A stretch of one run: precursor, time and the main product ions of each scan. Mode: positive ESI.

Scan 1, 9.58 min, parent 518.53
8-33% at m/z 116.05; 158.71; 180.75; 192.85; 228.60; 236.73; 246.74; 248.71; 274.73; 361.21; 406.93; 407.58; 458.59; 478.57; 514.58; 514.61; 515.61; 516.55; 516.60; 518.62.
above 33% of base peak at m/z 406.58; 518.53.

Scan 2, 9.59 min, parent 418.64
8-33% at m/z 216.56; 358.69; 398.59; 416.63.
above 33% of base peak at m/z 49.85; 109.86; 148.79; 178.82; 208.75; 234.67; 316.66; 356.66; 358.66; 360.66; 360.70; 366.60; 416.53; 416.59; 416.71; 418.55; 418.60; 418.70.

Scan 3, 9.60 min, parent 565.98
8-33% at m/z 89.57; 137.01; 142.71; 170.84; 173.77; 196.81; 227.59; 232.80; 246.84; 251.73; 284.84; 310.65; 320.66; 337.80; 342.63; 561.61; 562.48; 562.56; 562.62; 563.47.
above 33% of base peak at m/z 158.71; 226.59.

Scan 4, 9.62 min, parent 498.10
8-33% at m/z 100.99; 134.82; 136.84; 152.81; 180.14; 181.76; 215.29; 227.58; 242.79; 254.71; 257.48; 268.42; 307.67; 463.50; 494.47; 494.55; 495.59.
above 33% of base peak at m/z 108.89; 158.71; 180.76; 226.59; 495.53.

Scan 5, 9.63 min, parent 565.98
8-33% at m/z 85.52; 115.41; 122.89; 191.84; 192.85; 199.72; 206.81; 247.75; 248.84; 255.86; 256.86; 264.71; 270.76; 298.43; 318.53; 336.62; 562.60; 564.43; 565.63.
above 33% of base peak at m/z 158.71; 226.59; 562.47.

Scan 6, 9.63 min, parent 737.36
8-33% at m/z 55.86; 120.77; 280.29; 693.99; 733.45.
above 33% of base peak at m/z 72.04; 94.94; 121.91; 139.83; 183.78; 184.66; 226.59; 355.41; 362.71; 472.60; 679.36; 694.41; 732.30; 733.32; 734.40; 735.39; 737.35.

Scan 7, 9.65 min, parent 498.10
8-33% at m/z 90.83; 109.89; 122.88; 136.84; 152.81; 158.71; 198.93; 210.72; 226.77; 228.60; 254.71; 269.86; 371.10; 494.46; 494.54; 496.03; 496.45; 496.50; 496.54.
above 33% of base peak at m/z 180.76; 226.59; 495.54.

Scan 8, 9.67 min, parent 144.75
below 8% at m/z 56.15.
8-33% at m/z 57.90.
above 33% of base peak at m/z 103.79; 105.79; 119.89; 121.77; 123.77; 131.75.

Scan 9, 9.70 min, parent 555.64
below 8% at m/z 74.73; 151.94; 180.71; 214.26; 226.59; 241.86; 255.86; 269.85; 270.85; 306.66; 324.67; 552.56; 553.42; 553.46; 553.66; 553.99; 555.46.
8-33% at m/z 283.81; 311.80; 555.64.
above 33% of base peak at m/z 282.81; 310.80.

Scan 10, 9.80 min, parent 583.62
8-33% at m/z 108.93; 113.75; 136.87; 148.14; 178.82; 204.83; 212.93; 216.82; 220.76; 252.67; 255.85; 256.86; 310.80; 340.71; 447.56; 562.67; 575.45; 580.44; 580.47; 581.60; 583.73.
above 33% of base peak at m/z 583.63.

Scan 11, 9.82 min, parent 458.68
8-33% at m/z 180.59; 192.77; 232.79; 252.73; 306.59; 318.61; 332.75; 333.62; 334.61; 346.70; 358.70; 388.61; 398.61; 400.70; 430.64; 454.13; 456.51; 456.61; 458.45; 458.56; 458.59.
above 33% of base peak at m/z 458.68.

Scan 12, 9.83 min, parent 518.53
8-33% at m/z 102.46; 151.66; 152.81; 156.84; 254.80; 260.69; 290.78; 353.20; 394.60; 411.06; 446.66; 458.66; 464.58; 470.66; 505.21; 514.61; 515.62; 516.40.
above 33% of base peak at m/z 406.59; 516.64; 518.53; 518.58.

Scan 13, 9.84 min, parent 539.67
8-33% at m/z 76.09; 108.93; 187.04; 187.79; 218.76; 243.53; 256.86; 259.41; 273.84; 278.71; 283.84; 309.50; 311.80; 496.47; 505.50; 512.01; 539.43; 539.49.
above 33% of base peak at m/z 255.85; 282.81; 310.80; 539.67.

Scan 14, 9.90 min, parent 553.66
8-33% at m/z 134.83; 142.70; 145.67; 158.42; 158.70; 183.49; 216.56; 226.57; 246.76; 268.65; 270.83; 276.72; 283.80; 296.78; 550.71; 553.45; 553.94.
above 33% of base peak at m/z 269.82; 282.79; 310.77; 553.53; 553.63.

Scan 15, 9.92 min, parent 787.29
8-33% at m/z 124.79; 152.87; 158.70; 207.66; 226.57; 227.59; 243.53; 288.70; 366.73; 430.19; 438.53; 446.14; 446.23; 468.28; 629.51; 722.36; 726.30; 784.29; 787.33.
above 33% of base peak at m/z 183.77; 721.35; 787.24.

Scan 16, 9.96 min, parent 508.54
8-33% at m/z 104.81; 108.92; 109.15; 224.75; 238.56; 255.72; 255.84; 267.82; 320.69; 332.61; 370.57; 374.71; 397.60; 451.05; 468.58; 469.58; 488.70; 504.38; 506.52.
above 33% of base peak at m/z 396.59; 504.52; 508.54.

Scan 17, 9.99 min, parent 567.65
below 8% at m/z 90.83; 118.89; 178.79.
8-33% at m/z 64.20; 115.10; 121.80; 158.71; 185.15; 223.55; 226.62; 230.56; 255.86; 282.81; 284.84; 288.68; 310.79; 311.82; 466.13; 563.48.
above 33% of base peak at m/z 226.59; 283.84; 567.66.

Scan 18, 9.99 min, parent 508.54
8-33% at m/z 108.93; 138.25; 190.88; 202.86; 252.73; 255.87; 284.64; 370.57; 371.57; 378.67; 392.60; 396.60; 397.60; 400.87; 446.56; 448.49; 468.57; 468.62; 469.57; 481.06; 506.52.
above 33% of base peak at m/z 508.54.

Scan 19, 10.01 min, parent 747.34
8-33% at m/z 145.76; 226.59; 227.58; 236.76; 243.77; 304.69; 327.63; 344.69; 350.65; 363.31; 364.72; 365.72; 404.26; 454.63; 609.50; 706.37; 743.34; 743.37; 744.30; 744.41.
above 33% of base peak at m/z 745.32; 747.34.

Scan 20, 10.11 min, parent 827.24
8-33% at m/z 294.64; 336.59; 373.57; 402.67; 406.61; 412.72; 436.49; 449.51; 555.97; 562.35; 610.56; 745.81; 759.35; 770.31; 822.23; 823.24; 823.37; 825.30; 827.32; 827.42.
above 33% of base peak at m/z 207.67; 827.23.

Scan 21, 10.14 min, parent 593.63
8-33% at m/z 100.90; 221.51; 226.44; 226.59; 338.81; 400.21; 415.81; 459.67; 500.67; 502.53; 559.11; 590.45; 590.51; 590.61; 590.93; 591.60; 593.46.
above 33% of base peak at m/z 282.81; 283.84; 337.80; 589.60; 593.63.

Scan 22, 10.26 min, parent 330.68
below 8% at m/z 154.78.
8-33% at m/z 134.78; 190.84; 232.78; 328.67; 330.59.
above 33% of base peak at m/z 260.71; 263.84; 277.72; 330.68.

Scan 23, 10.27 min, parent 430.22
8-33% at m/z 69.22; 70.20; 121.91; 146.77; 158.64; 159.71; 162.82; 170.79; 224.38; 226.59; 250.65; 318.69; 333.68; 345.12; 372.59; 372.63; 426.64; 428.54; 428.61.
above 33% of base peak at m/z 158.71; 310.79; 430.62.

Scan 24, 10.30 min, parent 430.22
8-33% at m/z 156.53; 160.59; 162.81; 190.76; 245.27; 292.72; 306.61; 326.09; 342.70; 372.62; 372.68; 410.60; 412.53; 414.01; 426.63; 428.57; 428.60; 428.61; 430.53.
above 33% of base peak at m/z 158.71; 226.58; 430.58.

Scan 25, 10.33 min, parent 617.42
8-33% at m/z 76.15; 120.86; 131.86; 221.76; 222.73; 226.59; 235.79; 277.50; 284.79; 320.65; 323.41; 506.03; 569.71; 599.83; 612.60; 613.54; 614.50; 614.62; 615.52; 615.54; 617.51.
above 33% of base peak at m/z 617.42.

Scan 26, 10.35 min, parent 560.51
8-33% at m/z 170.84; 176.89; 218.57; 226.59; 230.57; 302.68; 312.51; 329.64; 362.67; 426.58; 448.57; 458.61; 514.42; 548.64; 556.55; 560.35; 560.47.
above 33% of base peak at m/z 556.60; 557.60; 558.60; 560.51; 560.61.

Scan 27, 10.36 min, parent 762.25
8-33% at m/z 72.75; 116.33; 121.91; 122.76; 124.93; 146.88; 158.71; 206.76; 306.80; 346.61; 347.77; 352.33; 366.73; 420.21; 470.66; 720.35; 760.33; 762.33.
above 33% of base peak at m/z 183.78; 226.59; 388.68; 759.30.

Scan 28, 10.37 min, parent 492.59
8-33% at m/z 100.32; 180.79; 204.76; 211.58; 221.56; 226.59; 268.71; 299.42; 304.68; 323.11; 327.01; 348.67; 374.10; 382.65; 476.74; 488.52; 489.56; 489.63.
above 33% of base peak at m/z 380.65; 381.65; 490.53; 492.59.

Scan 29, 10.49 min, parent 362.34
8-33% at m/z 87.55; 120.87; 140.80; 146.85; 186.64; 195.06; 206.74; 206.77; 208.79; 241.81; 274.73; 296.60; 299.81; 350.11.
above 33% of base peak at m/z 134.69; 158.71; 226.58; 359.67; 360.65; 360.70; 362.59; 362.63.

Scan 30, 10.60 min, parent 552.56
8-33% at m/z 47.81; 64.20; 101.14; 108.93; 109.89; 136.84; 152.81; 180.80; 234.76; 259.73; 263.84; 264.86; 269.82; 282.67; 310.79; 346.63; 516.49; 549.74; 550.65; 550.74.
above 33% of base peak at m/z 108.89; 180.76.

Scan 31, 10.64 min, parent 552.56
above 33% of base peak at m/z 92.44; 108.90; 136.91; 154.86; 180.76; 198.74; 206.76; 226.60; 238.85; 239.88; 278.71; 294.68; 295.63; 348.68; 376.62; 392.67; 418.69; 480.52; 518.00; 550.47; 550.76; 552.56.

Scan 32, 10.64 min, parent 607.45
8-33% at m/z 104.80; 110.84; 206.76; 252.80; 276.74; 311.82; 323.76; 332.67; 408.47; 409.66; 436.49; 474.64; 491.51; 511.66; 541.69; 550.52; 602.43; 604.36; 604.42; 605.41; 605.51.
above 33% of base peak at m/z 607.45.

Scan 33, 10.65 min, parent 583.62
8-33% at m/z 136.83; 162.96; 170.86; 204.79; 264.76; 283.82; 297.84; 308.66; 311.80; 317.80; 425.85; 450.59; 458.66; 473.54; 580.42; 581.66; 583.52; 583.62; 583.71; 583.95.
above 33% of base peak at m/z 282.80; 310.79.

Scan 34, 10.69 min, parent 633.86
8-33% at m/z 64.89; 126.25; 158.68; 158.70; 158.73; 223.75; 226.52; 227.59; 257.91; 331.77; 382.75; 390.70; 471.06; 516.53; 570.58; 629.29; 629.34; 631.40; 633.58.
above 33% of base peak at m/z 226.59; 630.49; 633.47.

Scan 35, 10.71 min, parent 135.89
8-33% at m/z 64.82; 101.20; 105.89; 106.89; 118.87; 121.04; 122.84.
above 33% of base peak at m/z 48.52; 94.82; 105.91; 119.89; 120.90; 120.92; 121.89.

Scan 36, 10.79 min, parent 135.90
below 8% at m/z 102.41.
8-33% at m/z 102.01; 108.91; 121.89; 122.27.
above 33% of base peak at m/z 105.90; 106.91; 110.88; 118.87; 119.89; 120.90; 131.85.

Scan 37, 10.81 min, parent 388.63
8-33% at m/z 122.88; 156.81; 162.61; 197.88; 208.43; 251.51; 270.79; 274.69; 277.39; 279.84; 300.66; 302.75; 314.63; 318.43; 325.72; 330.60; 335.42; 340.69; 381.94; 388.53.
above 33% of base peak at m/z 386.61; 388.63.

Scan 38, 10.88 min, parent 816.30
8-33% at m/z 94.92; 119.96; 139.31; 154.93; 158.71; 254.56; 280.81; 294.46; 342.33; 434.19; 473.51; 534.42; 650.80.
above 33% of base peak at m/z 62.15; 183.78; 226.75; 338.69; 430.23; 753.43; 813.29; 816.28; 816.32.

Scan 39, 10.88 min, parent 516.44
8-33% at m/z 106.78; 130.88; 134.80; 153.64; 158.71; 178.70; 188.79; 204.79; 226.59; 276.69; 282.81; 326.45; 348.63; 381.36; 421.79; 447.46; 512.65; 514.62; 514.65; 516.53; 516.57.
above 33% of base peak at m/z 516.43.

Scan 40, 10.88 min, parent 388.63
8-33% at m/z 148.78; 184.78; 217.78; 221.50; 229.79; 246.48; 254.64; 268.82; 275.68; 276.74; 304.65; 314.66; 317.13; 330.65; 330.73; 331.62; 340.22; 340.64; 386.62; 388.59; 388.69.
above 33% of base peak at m/z 388.63.

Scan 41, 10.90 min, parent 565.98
below 8% at m/z 118.90; 120.91; 122.89; 127.27; 142.44; 222.79; 312.83; 452.10; 494.49.
8-33% at m/z 227.59; 282.81; 283.84; 284.84; 310.80; 311.80; 311.83; 430.23; 562.48; 563.48; 564.47.
above 33% of base peak at m/z 158.71; 226.59.

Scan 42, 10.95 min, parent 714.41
8-33% at m/z 226.58; 233.75; 307.81; 502.06; 552.64; 555.62; 556.61; 614.52; 642.59; 645.42; 646.41; 648.54; 670.33; 710.48; 710.56; 710.62; 711.49; 712.41; 712.48.
above 33% of base peak at m/z 158.71; 646.53; 647.52.

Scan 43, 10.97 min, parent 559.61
8-33% at m/z 122.85; 135.79; 140.73; 158.71; 216.57; 222.97; 226.59; 282.82; 290.62; 306.74; 366.32; 408.57; 485.35; 488.66; 500.90; 513.63; 525.00; 556.56; 556.60; 557.60; 559.70.
above 33% of base peak at m/z 559.60.

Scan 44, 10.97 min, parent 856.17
8-33% at m/z 89.96; 122.90; 158.71; 194.79; 209.75; 226.59; 227.58; 232.71; 337.39; 348.61; 362.33; 398.25; 430.24; 437.58; 498.10; 706.39; 785.29; 786.35; 786.43; 789.30; 853.46.
above 33% of base peak at m/z 788.29.

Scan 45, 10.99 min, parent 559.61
below 8% at m/z 116.90; 306.74; 414.61.
8-33% at m/z 158.72; 216.58; 220.00; 226.59; 272.83; 304.68; 312.38; 378.49; 415.36; 443.19; 506.56; 525.94; 553.25; 556.55; 557.55; 557.60; 559.67.
above 33% of base peak at m/z 556.60; 559.61.

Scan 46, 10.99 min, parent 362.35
8-33% at m/z 69.32; 71.84; 88.21; 90.83; 93.89; 108.89; 112.41; 160.76; 226.59; 260.74; 278.75; 282.38; 359.71; 360.57; 360.70; 360.76; 362.11; 362.60; 362.63; 362.69.
above 33% of base peak at m/z 158.71; 360.66.

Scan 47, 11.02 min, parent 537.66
8-33% at m/z 95.54; 112.33; 119.12; 132.78; 148.69; 197.09; 199.64; 223.05; 247.29; 251.87; 259.85; 264.85; 278.70; 281.83; 384.56; 468.50; 494.50; 505.02; 516.67; 534.43; 534.45.
above 33% of base peak at m/z 263.85.

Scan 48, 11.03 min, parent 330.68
below 8% at m/z 68.01; 76.52; 273.46; 330.63.
8-33% at m/z 132.78; 286.86.
above 33% of base peak at m/z 65.63; 122.22; 203.79; 262.71; 330.68.

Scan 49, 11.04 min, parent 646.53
8-33% at m/z 134.79; 176.81; 179.77; 185.83; 226.59; 302.48; 348.34; 436.53; 447.70; 455.56; 502.69; 575.50; 598.56; 641.58; 642.29; 642.54; 643.46; 643.99; 644.40; 644.47; 644.53.
above 33% of base peak at m/z 646.53.

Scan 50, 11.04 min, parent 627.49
8-33% at m/z 107.85; 158.71; 176.81; 176.89; 193.25; 216.57; 216.70; 218.58; 228.59; 262.72; 372.65; 472.66; 560.61; 568.54; 624.39; 624.59; 627.53; 627.67.
above 33% of base peak at m/z 226.59; 559.61; 627.57; 627.60.

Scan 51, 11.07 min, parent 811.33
above 33% of base peak at m/z 130.88; 158.71; 183.78; 188.79; 226.59; 270.54; 270.69; 296.63; 308.65; 334.60; 352.59; 356.87; 362.35; 392.67; 418.64; 448.43; 570.61; 808.32; 809.35; 811.34; 811.44; 811.45.

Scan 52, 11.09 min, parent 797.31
8-33% at m/z 95.27; 118.90; 125.22; 137.90; 146.86; 184.79; 185.79; 209.75; 226.59; 484.45; 495.55; 512.58; 586.55; 640.48; 753.28; 761.31; 793.28; 794.28; 794.40; 794.45; 795.38.
above 33% of base peak at m/z 797.31.

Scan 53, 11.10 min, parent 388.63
8-33% at m/z 97.38; 120.87; 134.86; 144.75; 148.79; 183.20; 185.59; 185.69; 192.78; 234.75; 241.50; 296.33; 302.64; 303.57; 335.83; 339.30; 385.63; 386.59; 386.64; 388.57; 388.68.
above 33% of base peak at m/z 388.63.

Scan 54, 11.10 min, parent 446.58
8-33% at m/z 51.14; 88.60; 108.93; 122.92; 162.09; 162.81; 188.69; 202.84; 212.73; 217.07; 220.76; 237.56; 320.61; 331.33; 332.75; 404.17; 422.23; 443.53; 444.65; 446.52.
above 33% of base peak at m/z 444.56; 446.58.

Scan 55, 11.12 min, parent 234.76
8-33% at m/z 137.15.
above 33% of base peak at m/z 58.53; 120.90; 132.87; 157.86.

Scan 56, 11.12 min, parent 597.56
8-33% at m/z 149.82; 174.76; 200.64; 282.73; 282.81; 358.84; 407.29; 440.65; 443.94; 497.52; 526.53; 558.64; 592.74; 593.40; 593.64; 594.42; 594.56; 597.41; 597.45; 597.48.
above 33% of base peak at m/z 226.59; 597.56.

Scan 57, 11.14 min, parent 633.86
below 8% at m/z 45.71; 120.05; 158.77; 209.95; 306.71; 338.54; 352.45; 360.70; 380.74; 389.27; 430.22; 460.08; 474.65; 542.61; 586.56; 630.25; 630.41; 630.59.
8-33% at m/z 131.84; 158.71; 630.54.
above 33% of base peak at m/z 226.59.

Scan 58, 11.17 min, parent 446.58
8-33% at m/z 47.88; 107.80; 114.89; 124.27; 125.14; 203.76; 235.76; 244.31; 264.66; 276.74; 300.66; 370.23; 374.61; 383.71; 388.56; 399.28; 399.69; 420.64; 444.53; 444.58; 446.63.
above 33% of base peak at m/z 446.58.

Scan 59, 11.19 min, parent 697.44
8-33% at m/z 151.82; 155.60; 162.82; 180.76; 190.77; 191.77; 208.73; 208.75; 226.59; 234.69; 254.67; 288.68; 290.70; 308.64; 312.73; 326.62; 362.35; 639.47; 684.47; 695.46; 697.53.
above 33% of base peak at m/z 252.67.

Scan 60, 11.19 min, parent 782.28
8-33% at m/z 122.92; 147.77; 158.71; 160.82; 183.78; 226.59; 272.25; 288.70; 362.36; 379.32; 533.07; 648.54; 736.38; 746.28; 777.01; 778.34; 778.44; 780.33; 780.37; 780.50.
above 33% of base peak at m/z 646.53; 647.52.

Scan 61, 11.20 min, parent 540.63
8-33% at m/z 45.40; 122.84; 158.71; 171.85; 174.84; 226.59; 246.95; 283.83; 298.44; 310.70; 310.80; 330.71; 386.66; 407.72; 410.74; 474.53; 474.58; 497.63; 536.41; 540.47; 540.55.
above 33% of base peak at m/z 540.64.

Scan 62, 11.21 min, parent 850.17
8-33% at m/z 59.11; 140.87; 188.74; 228.58; 234.78; 278.51; 288.61; 308.68; 309.65; 346.60; 430.23; 498.11; 565.99; 702.41; 703.42; 782.43; 790.33; 803.00.
above 33% of base peak at m/z 158.71; 226.59; 227.58; 844.32.

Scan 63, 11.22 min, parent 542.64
8-33% at m/z 134.79; 227.58; 229.87; 240.69; 246.85; 270.54; 290.70; 298.85; 334.62; 415.96; 446.62; 483.33; 498.56; 503.42; 538.62; 540.50; 540.56; 540.71; 542.53.
above 33% of base peak at m/z 255.85; 540.63; 542.64.

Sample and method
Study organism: Bryozoans and Tunicates
Mass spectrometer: maXis
Preparation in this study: Extracted with ethyl acetate and methanol; UPLC-MS/MS on a Bruker maXis qTOF.
Study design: Benthic interaction samples (mostly bryozoans and tunicates) were collected from ARMS plates in Moorea.
Sample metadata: setting: ARMS plates, Moorea, Pacific Ocean; method: UPLC-MS/MS qTOF maXis; extract: ethyl acetate and methanol
Title: Moorea Interactions 2014 UPLC-MS/MS qTOF Maxis
Tags: Test complete submission
Repository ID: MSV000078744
